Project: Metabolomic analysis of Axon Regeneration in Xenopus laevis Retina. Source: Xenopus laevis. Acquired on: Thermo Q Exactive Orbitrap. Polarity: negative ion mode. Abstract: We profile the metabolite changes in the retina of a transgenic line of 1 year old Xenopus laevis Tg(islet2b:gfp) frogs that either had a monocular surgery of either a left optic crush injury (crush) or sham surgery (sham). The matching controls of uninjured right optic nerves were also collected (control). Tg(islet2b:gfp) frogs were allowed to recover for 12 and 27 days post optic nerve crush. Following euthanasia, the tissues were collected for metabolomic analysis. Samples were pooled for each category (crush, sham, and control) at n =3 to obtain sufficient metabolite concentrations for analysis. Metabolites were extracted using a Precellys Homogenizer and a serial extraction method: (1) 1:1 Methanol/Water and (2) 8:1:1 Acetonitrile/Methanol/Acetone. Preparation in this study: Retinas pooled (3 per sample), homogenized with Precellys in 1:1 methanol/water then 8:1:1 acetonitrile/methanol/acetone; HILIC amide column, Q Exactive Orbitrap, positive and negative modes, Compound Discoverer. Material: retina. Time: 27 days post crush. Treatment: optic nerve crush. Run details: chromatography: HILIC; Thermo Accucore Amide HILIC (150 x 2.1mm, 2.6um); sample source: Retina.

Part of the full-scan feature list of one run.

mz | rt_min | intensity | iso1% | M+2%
275.8243 | 2.21 | 2.7e3 | - | -
142.8553 | 2.21 | 2.2e3 | - | -
159.8443 | 2.21 | 2.1e3 | - | -
187.1064 | 2.21 | 2.0e3 | - | -
87.7149 | 2.21 | 1.9e3 | - | -
233.8272 | 2.21 | 1.8e3 | - | -
107.9926 | 2.23 | 3.7e4 | - | -
248.8023 | 2.23 | 2.5e3 | - | -
68.9944 | 2.30 | 1.8e4 | - | -
190.9278 | 2.33 | 3.9e4 | - | -
137.0081 | 2.33 | 1.7e4 | - | -
135.9699 | 2.33 | 1.2e4 | - | -
129.9747 | 2.33 | 1.1e4 | - | -
382.1637 | 2.33 | 1.7e3 | - | -
203.8193 | 2.37 | 4.5e3 | - | -
87.7204 | 2.37 | 1.8e3 | - | -
193.8150 | 2.38 | 3.1e4 | - | -
186.0013 | 2.38 | 2.1e4 | - | -
180.8779 | 2.38 | 3.1e3 | - | -
87.7143 | 2.38 | 2.1e3 | - | -
139.8960 | 2.38 | 1.9e3 | - | -
164.0040 | 2.40 | 1.4e4 | - | -
178.9765 | 2.40 | 9.1e3 | - | -
146.9073 | 2.40 | 2.9e3 | - | -
138.8592 | 2.42 | 3.6e4 | - | -
68.9944 | 2.42 | 1.9e4 | - | -
132.8689 | 2.42 | 1.1e4 | - | -
78.9176 | 2.42 | 1.0e4 | - | -
311.1690 | 2.42 | 6.2e3 | - | -
339.2002 | 2.42 | 5.2e3 | - | -
498.7846 | 2.42 | 4.4e3 | - | -
257.9193 | 2.42 | 3.6e3 | - | -
836.5247 | 2.42 | 3.3e3 | - | -
306.9195 | 2.42 | 3.3e3 | - | -
183.8477 | 2.42 | 2.5e3 | - | -
211.8306 | 2.42 | 2.2e3 | - | -
224.9825 | 2.42 | 1.7e3 | - | -
84.9499 | 2.45 | 4.0e4 | - | -
214.8797 | 2.45 | 4.0e4 | - | -
146.9378 | 2.45 | 3.3e4 | - | -
172.8673 | 2.45 | 3.2e4 | - | -
189.9311 | 2.45 | 3.0e4 | - | -
204.7912 | 2.45 | 2.5e4 | - | -
118.0135 | 2.45 | 2.3e4 | - | -
191.8547 | 2.45 | 2.3e4 | - | -
316.9482 | 2.45 | 2.0e4 | - | -
144.9908 | 2.45 | 1.8e4 | - | -
102.9557 | 2.45 | 1.8e4 | - | -
166.8325 | 2.45 | 1.6e4 | - | -
233.8084 | 2.45 | 1.6e4 | - | -
105.0182 | 2.45 | 1.5e4 | - | -
258.9162 | 2.45 | 1.5e4 | - | -
185.8652 | 2.45 | 1.5e4 | - | -
231.9316 | 2.45 | 1.5e4 | - | -
182.8962 | 2.45 | 1.5e4 | - | -
196.9466 | 2.45 | 1.2e4 | - | -
231.8104 | 2.45 | 1.2e4 | - | -
126.8801 | 2.45 | 1.2e4 | - | -
216.8768 | 2.45 | 1.1e4 | - | -
325.1847 | 2.45 | 1.0e4 | - | -
264.9347 | 2.45 | 1.0e4 | - | -
146.9651 | 2.45 | 1.0e4 | - | -
179.9022 | 2.45 | 1.0e4 | - | -
197.8894 | 2.45 | 1.0e4 | - | -
159.8779 | 2.45 | 9.5e3 | - | -
125.8980 | 2.45 | 9.2e3 | - | -
336.8593 | 2.45 | 8.3e3 | - | -
207.9184 | 2.45 | 8.2e3 | - | -
188.9327 | 2.45 | 8.2e3 | - | -
161.8750 | 2.45 | 7.5e3 | - | -
152.9246 | 2.45 | 7.3e3 | - | -
144.8927 | 2.45 | 7.3e3 | - | -
128.8771 | 2.45 | 6.9e3 | - | -
332.9223 | 2.45 | 6.7e3 | - | -
238.9316 | 2.45 | 6.5e3 | - | -
130.9556 | 2.45 | 6.2e3 | - | -
248.8872 | 2.45 | 6.1e3 | - | -
145.9409 | 2.45 | 6.0e3 | - | -
174.8643 | 2.45 | 5.7e3 | - | -
238.8583 | 2.45 | 5.5e3 | - | -
232.7639 | 2.45 | 5.3e3 | - | -
119.9459 | 2.45 | 5.1e3 | - | -
118.9297 | 2.45 | 5.1e3 | - | -
181.8993 | 2.45 | 5.1e3 | - | -
171.8704 | 2.45 | 4.7e3 | - | -
117.0182 | 2.45 | 4.5e3 | - | -
169.8733 | 2.45 | 4.4e3 | - | -
194.9239 | 2.45 | 4.4e3 | - | -
215.8682 | 2.45 | 4.4e3 | - | -
235.8056 | 2.45 | 4.0e3 | - | -
138.9059 | 2.45 | 4.0e3 | - | -
267.9531 | 2.45 | 3.8e3 | - | -
108.9345 | 2.45 | 3.7e3 | - | -
210.8837 | 2.45 | 3.6e3 | - | -
249.9422 | 2.45 | 3.6e3 | - | -
168.8748 | 2.45 | 3.6e3 | - | -
159.8860 | 2.45 | 3.5e3 | - | -
154.9228 | 2.45 | 3.4e3 | - | -
265.9509 | 2.45 | 3.2e3 | - | -
143.8642 | 2.45 | 3.2e3 | - | -
276.7139 | 2.45 | 3.0e3 | - | -
88.0028 | 2.45 | 2.9e3 | - | -
182.8995 | 2.45 | 2.7e3 | - | -
217.8653 | 2.45 | 2.7e3 | - | -
149.0098 | 2.45 | 2.3e3 | - | -
835.5126 | 2.45 | 2.3e3 | - | -
110.9746 | 2.45 | 2.2e3 | - | -
112.9969 | 2.45 | 2.0e3 | - | -
156.9957 | 2.45 | 2.0e3 | - | -
241.8990 | 2.45 | 1.7e3 | - | -
123.9010 | 2.47 | 4.1e4 | - | -
421.2271 | 2.47 | 4.0e4 | 24 | 7
248.9606 | 2.47 | 3.5e4 | - | -
129.9748 | 2.47 | 2.7e4 | - | -
158.8460 | 2.47 | 2.7e4 | - | -
135.9700 | 2.47 | 2.2e4 | - | -
182.8099 | 2.47 | 2.2e4 | - | -
142.8957 | 2.47 | 2.1e4 | - | -
125.8992 | 2.47 | 2.0e4 | - | -
159.8686 | 2.47 | 2.0e4 | - | -
235.9261 | 2.47 | 1.8e4 | - | -
344.9792 | 2.47 | 1.5e4 | - | -
244.8068 | 2.47 | 1.1e4 | - | -
246.8050 | 2.47 | 1.0e4 | - | -
312.7316 | 2.47 | 9.6e3 | - | -
114.0163 | 2.47 | 9.2e3 | - | -
173.0843 | 2.47 | 9.0e3 | - | -
141.8671 | 2.47 | 8.2e3 | - | -
314.7291 | 2.47 | 8.2e3 | - | -
114.9887 | 2.47 | 7.6e3 | - | -
230.7662 | 2.47 | 6.0e3 | - | -
310.7336 | 2.47 | 5.6e3 | - | -
127.8962 | 2.47 | 4.9e3 | - | -
229.7909 | 2.47 | 4.7e3 | - | -
358.6790 | 2.47 | 3.7e3 | - | -
87.7145 | 2.47 | 3.4e3 | - | -
273.7417 | 2.47 | 3.3e3 | - | -
135.0749 | 2.47 | 3.3e3 | - | -
789.4097 | 2.47 | 3.3e3 | - | -
162.8347 | 2.47 | 2.7e3 | - | -
316.7267 | 2.47 | 2.7e3 | - | -
148.9516 | 2.47 | 2.7e3 | - | -
297.1532 | 2.47 | 2.6e3 | - | -
87.7115 | 2.47 | 2.2e3 | - | -
131.0344 | 2.47 | 1.9e3 | - | -
68.9944 | 2.49 | 2.8e4 | - | -
194.9881 | 2.49 | 1.4e4 | - | -
172.0816 | 2.49 | 3.1e3 | - | -
789.4414 | 2.49 | 2.8e3 | - | -
172.0907 | 2.52 | 4.3e3 | - | -
84.9499 | 2.54 | 4.0e4 | - | -
205.8392 | 2.54 | 4.0e4 | - | -
180.9723 | 2.54 | 3.8e4 | - | -
198.8079 | 2.54 | 3.2e4 | - | -
128.9585 | 2.54 | 3.2e4 | - | -
139.0010 | 2.54 | 3.1e4 | - | -
107.9927 | 2.54 | 3.0e4 | - | -
180.8990 | 2.54 | 2.8e4 | - | -
123.9010 | 2.54 | 2.7e4 | - | -
170.8701 | 2.54 | 2.5e4 | - | -
158.8458 | 2.54 | 2.4e4 | - | -
196.8108 | 2.54 | 2.4e4 | 15 | -
236.0869 | 2.54 | 1.7e4 | - | -
164.0040 | 2.54 | 1.7e4 | - | -
204.7911 | 2.54 | 1.7e4 | - | -
124.9233 | 2.54 | 1.5e4 | - | -
102.9556 | 2.54 | 1.5e4 | - | -
189.9310 | 2.54 | 1.5e4 | - | -
218.8168 | 2.54 | 1.5e4 | - | -
190.9999 | 2.54 | 1.5e4 | - | -
129.9747 | 2.54 | 1.5e4 | - | -
142.8957 | 2.54 | 1.4e4 | - | -
172.8671 | 2.54 | 1.4e4 | - | -
220.8140 | 2.54 | 1.4e4 | - | -
300.0969 | 2.54 | 1.4e4 | 13 | -
146.9377 | 2.54 | 1.3e4 | - | -
126.9212 | 2.54 | 1.2e4 | - | -
166.8324 | 2.54 | 1.2e4 | - | -
208.7861 | 2.54 | 1.2e4 | - | -
209.8333 | 2.54 | 1.2e4 | - | -
307.9608 | 2.54 | 1.2e4 | - | -
336.0780 | 2.54 | 1.1e4 | 18 | -
222.8295 | 2.54 | 1.1e4 | - | -
314.1124 | 2.54 | 1.0e4 | - | -
305.9633 | 2.54 | 1.0e4 | - | -
118.0135 | 2.54 | 8.6e3 | - | -
178.8797 | 2.54 | 8.5e3 | - | -
174.0939 | 2.54 | 8.1e3 | - | -
224.8266 | 2.54 | 8.0e3 | - | -
172.0911 | 2.54 | 8.0e3 | - | -
185.8650 | 2.54 | 6.4e3 | - | -
118.0035 | 2.54 | 6.0e3 | - | -
258.9159 | 2.54 | 5.4e3 | - | -
285.7079 | 2.54 | 5.3e3 | - | -
104.9527 | 2.54 | 5.3e3 | - | -
195.8055 | 2.54 | 5.2e3 | - | -
197.8892 | 2.54 | 5.1e3 | - | -
246.1247 | 2.54 | 5.1e3 | - | -
277.1307 | 2.54 | 4.9e3 | - | -
237.7649 | 2.54 | 4.9e3 | - | -
222.8111 | 2.54 | 4.7e3 | - | -
287.7053 | 2.54 | 4.7e3 | - | -
231.0708 | 2.54 | 4.0e3 | - | -
247.7494 | 2.54 | 3.8e3 | - | -
215.1379 | 2.54 | 3.8e3 | - | -
309.9584 | 2.54 | 3.8e3 | - | -
275.8242 | 2.54 | 3.7e3 | - | -
203.8193 | 2.54 | 3.5e3 | - | -
226.8015 | 2.54 | 3.3e3 | - | -
392.1926 | 2.54 | 3.3e3 | - | -
273.8273 | 2.54 | 3.3e3 | - | -
219.0902 | 2.54 | 2.9e3 | - | -
283.7099 | 2.54 | 2.6e3 | - | -
175.9804 | 2.54 | 1.7e3 | - | -
332.1231 | 2.54 | 1.6e3 | - | -
186.1030 | 2.56 | 3.6e4 | - | -
248.9605 | 2.56 | 2.9e4 | - | -
328.1281 | 2.56 | 1.8e4 | - | -
316.9480 | 2.56 | 1.6e4 | - | -
173.0843 | 2.56 | 1.4e4 | - | -
172.0830 | 2.56 | 8.9e3 | - | -
105.9592 | 2.56 | 8.6e3 | - | -
298.9431 | 2.56 | 8.5e3 | - | -
384.9357 | 2.56 | 7.9e3 | - | -
138.0046 | 2.56 | 7.4e3 | - | -
325.1844 | 2.56 | 6.2e3 | - | -
834.5094 | 2.56 | 5.3e3 | - | -
321.1028 | 2.56 | 4.7e3 | - | -
368.0840 | 2.56 | 3.8e3 | - | -
265.1480 | 2.56 | 3.8e3 | - | -
195.8166 | 2.56 | 3.5e3 | - | -
126.9039 | 2.56 | 3.3e3 | - | -
177.8441 | 2.56 | 3.1e3 | - | -
209.0038 | 2.56 | 2.9e3 | - | -
226.9782 | 2.56 | 2.9e3 | - | -
432.0965 | 2.56 | 2.5e3 | - | -
116.9274 | 2.56 | 2.4e3 | - | -
144.9908 | 2.58 | 1.9e4 | - | -
168.9886 | 2.58 | 1.4e4 | - | -
294.9823 | 2.58 | 9.5e3 | - | -
131.9892 | 2.58 | 1.9e3 | - | -
318.0872 | 2.59 | 4.0e3 | - | -
258.9848 | 2.61 | 7.7e3 | - | -
312.9731 | 2.61 | 6.8e3 | - | -
296.9815 | 2.61 | 2.0e3 | - | -
248.9605 | 2.63 | 3.0e4 | 8 | -
316.9480 | 2.63 | 1.5e4 | - | -
107.9926 | 2.63 | 1.3e4 | - | -
112.9826 | 2.63 | 1.0e4 | - | -
146.9650 | 2.63 | 7.4e3 | - | -
452.9232 | 2.63 | 4.3e3 | - | -
468.0776 | 2.63 | 1.8e3 | - | -
387.0262 | 2.63 | 1.5e3 | - | -
186.1030 | 2.65 | 2.9e4 | - | -
139.0009 | 2.65 | 2.9e4 | - | -
789.4218 | 2.65 | 2.5e3 | - | -
189.8575 | 2.66 | 4.0e4 | - | -
186.0014 | 2.66 | 4.0e4 | - | -
84.9499 | 2.66 | 3.1e4 | - | -
189.9310 | 2.66 | 2.0e4 | - | -
259.8163 | 2.66 | 1.8e4 | - | -
231.9314 | 2.66 | 1.8e4 | - | -
181.0360 | 2.66 | 1.5e4 | - | -
300.0969 | 2.66 | 1.2e4 | - | -
172.0834 | 2.66 | 1.0e4 | - | -
222.8296 | 2.66 | 7.1e3 | - | -
265.8511 | 2.66 | 5.1e3 | - | -
164.8991 | 2.66 | 4.2e3 | - | -
157.9667 | 2.66 | 3.6e3 | - | -
179.8396 | 2.66 | 3.4e3 | - | -
166.0038 | 2.66 | 3.4e3 | - | -
209.0613 | 2.66 | 3.2e3 | - | -
264.1355 | 2.66 | 2.7e3 | - | -
436.0716 | 2.70 | 2.0e3 | - | -
438.2433 | 2.70 | 1.5e3 | - | -
245.9887 | 2.72 | 2.7e3 | - | -
128.9585 | 2.73 | 3.3e4 | - | -
248.9605 | 2.73 | 2.6e4 | - | -
180.8990 | 2.73 | 1.8e4 | - | -
129.9747 | 2.73 | 1.5e4 | - | -
316.9481 | 2.73 | 1.2e4 | - | -
232.9295 | 2.73 | 3.8e3 | - | -
126.9039 | 2.73 | 3.4e3 | - | -
156.0556 | 2.73 | 2.7e3 | - | -
327.0239 | 2.73 | 2.5e3 | - | -
194.9881 | 2.75 | 1.6e4 | - | -
387.0264 | 2.75 | 1.6e3 | - | -
139.0010 | 2.77 | 2.1e4 | - | -
144.9908 | 2.77 | 2.0e4 | - | -
262.9761 | 2.77 | 7.9e3 | - | -
259.0011 | 2.77 | 6.8e3 | - | -
159.0066 | 2.77 | 1.9e3 | - | -
124.9539 | 2.77 | 1.7e3 | - | -
190.9967 | 2.79 | 1.9e3 | - | -
186.1031 | 2.82 | 2.4e4 | - | -
137.0082 | 2.82 | 2.0e4 | - | -
189.8575 | 2.82 | 1.8e4 | - | -
135.9700 | 2.82 | 1.6e4 | - | -
146.9377 | 2.82 | 1.0e4 | - | -
173.0042 | 2.82 | 6.6e3 | - | -
271.0063 | 2.82 | 3.9e3 | - | -
150.9407 | 2.82 | 3.6e3 | - | -
136.0273 | 2.82 | 2.7e3 | - | -
218.9923 | 2.82 | 2.4e3 | - | -
261.8133 | 2.82 | 2.3e3 | - | -
130.9914 | 2.82 | 2.1e3 | - | -
210.0709 | 2.82 | 1.6e3 | - | -
68.9944 | 2.84 | 2.7e4 | - | -
139.0009 | 2.84 | 1.7e4 | - | -
178.9766 | 2.84 | 1.4e4 | - | -
362.9699 | 2.84 | 4.2e3 | - | -
288.0878 | 2.84 | 2.8e3 | - | -
107.9927 | 2.89 | 2.3e4 | - | -
105.0181 | 2.89 | 7.3e3 | - | -
789.4057 | 2.89 | 1.9e3 | - | -
186.0013 | 2.91 | 1.9e4 | - | -
164.0040 | 2.91 | 1.6e4 | - | -
173.0843 | 2.91 | 1.2e4 | - | -
258.9847 | 2.91 | 8.2e3 | - | -
172.0833 | 2.91 | 7.2e3 | - | -
153.9912 | 2.91 | 7.0e3 | - | -
250.1116 | 2.91 | 6.5e3 | - | -
594.3223 | 2.91 | 5.1e3 | - | -
195.8055 | 2.91 | 4.3e3 | - | -
180.9886 | 2.91 | 4.2e3 | - | -
121.0032 | 2.91 | 3.6e3 | - | -
329.1314 | 2.91 | 2.7e3 | - | -
210.8235 | 2.91 | 1.9e3 | - | -
238.0928 | 2.91 | 1.9e3 | - | -
87.7159 | 2.91 | 1.9e3 | - | -
468.0777 | 2.91 | 1.6e3 | - | -
255.8221 | 2.93 | 3.9e4 | - | -
257.8192 | 2.93 | 3.9e4 | - | -
187.8604 | 2.93 | 3.1e4 | - | -
190.9279 | 2.93 | 2.9e4 | - | -
196.8108 | 2.93 | 2.3e4 | - | -
381.1603 | 2.93 | 2.0e4 | - | -
128.9585 | 2.93 | 2.0e4 | - | -
386.0748 | 2.93 | 2.0e4 | 16 | -
135.9700 | 2.93 | 1.8e4 | - | -
93.0067 | 2.93 | 1.6e4 | - | -
194.9881 | 2.93 | 1.6e4 | - | -
171.0071 | 2.93 | 1.5e4 | - | -
180.8989 | 2.93 | 1.4e4 | - | -
259.8163 | 2.93 | 1.3e4 | - | -
206.0124 | 2.93 | 1.2e4 | - | -
391.1892 | 2.93 | 1.2e4 | - | -
170.8701 | 2.93 | 1.1e4 | - | -
209.8333 | 2.93 | 1.1e4 | - | -
189.9309 | 2.93 | 9.3e3 | - | -
418.0810 | 2.93 | 9.0e3 | - | -
146.9377 | 2.93 | 7.5e3 | - | -
155.9696 | 2.93 | 7.1e3 | - | -
156.0558 | 2.93 | 5.8e3 | - | -
224.8266 | 2.93 | 5.7e3 | - | -
118.0134 | 2.93 | 5.2e3 | - | -
270.0653 | 2.93 | 5.2e3 | - | -
188.8969 | 2.93 | 4.4e3 | - | -
163.8386 | 2.93 | 4.0e3 | - | -
249.0993 | 2.93 | 3.9e3 | - | -
245.7926 | 2.93 | 3.5e3 | - | -
256.8220 | 2.93 | 3.2e3 | - | -
87.7135 | 2.93 | 2.1e3 | - | -
117.0195 | 2.93 | 1.9e3 | - | -
486.0685 | 2.93 | 1.9e3 | - | -
159.8592 | 2.93 | 1.7e3 | - | -
459.1766 | 2.93 | 1.7e3 | - | -
180.9724 | 2.94 | 2.4e4 | - | -
248.9605 | 2.94 | 1.6e4 | - | -
197.8122 | 2.94 | 7.5e3 | - | -
128.9319 | 2.94 | 4.0e3 | - | -
222.8110 | 2.94 | 3.4e3 | - | -
243.7955 | 2.94 | 2.7e3 | - | -
272.0623 | 2.94 | 2.2e3 | - | -
173.0843 | 2.98 | 1.3e4 | - | -
112.9889 | 2.98 | 2.3e3 | - | -
131.0348 | 2.98 | 2.3e3 | - | -
419.0845 | 2.98 | 1.9e3 | - | -
180.9724 | 3.01 | 3.2e4 | - | -
248.9605 | 3.01 | 2.3e4 | - | -
137.0081 | 3.01 | 2.0e4 | - | -
264.9346 | 3.01 | 5.7e3 | - | -
218.1030 | 3.01 | 4.8e3 | - | -
206.7889 | 3.01 | 4.4e3 | - | -
192.9283 | 3.01 | 4.0e3 | - | -
119.9459 | 3.01 | 3.5e3 | - | -
181.8368 | 3.01 | 2.8e3 | - | -
408.1792 | 3.01 | 2.1e3 | - | -
141.8670 | 3.01 | 1.9e3 | - | -
130.9914 | 3.01 | 1.8e3 | - | -
345.9827 | 3.01 | 1.8e3 | - | -
301.1001 | 3.01 | 1.8e3 | - | -
144.9908 | 3.03 | 2.2e4 | - | -
208.9873 | 3.03 | 3.5e3 | - | -
224.9825 | 3.03 | 1.9e3 | - | -
162.9815 | 3.05 | 3.9e4 | 4 | -
128.9585 | 3.05 | 3.1e4 | - | -
209.0676 | 3.05 | 2.5e4 | - | -
107.9926 | 3.05 | 2.5e4 | - | -
209.8333 | 3.05 | 1.9e4 | - | -
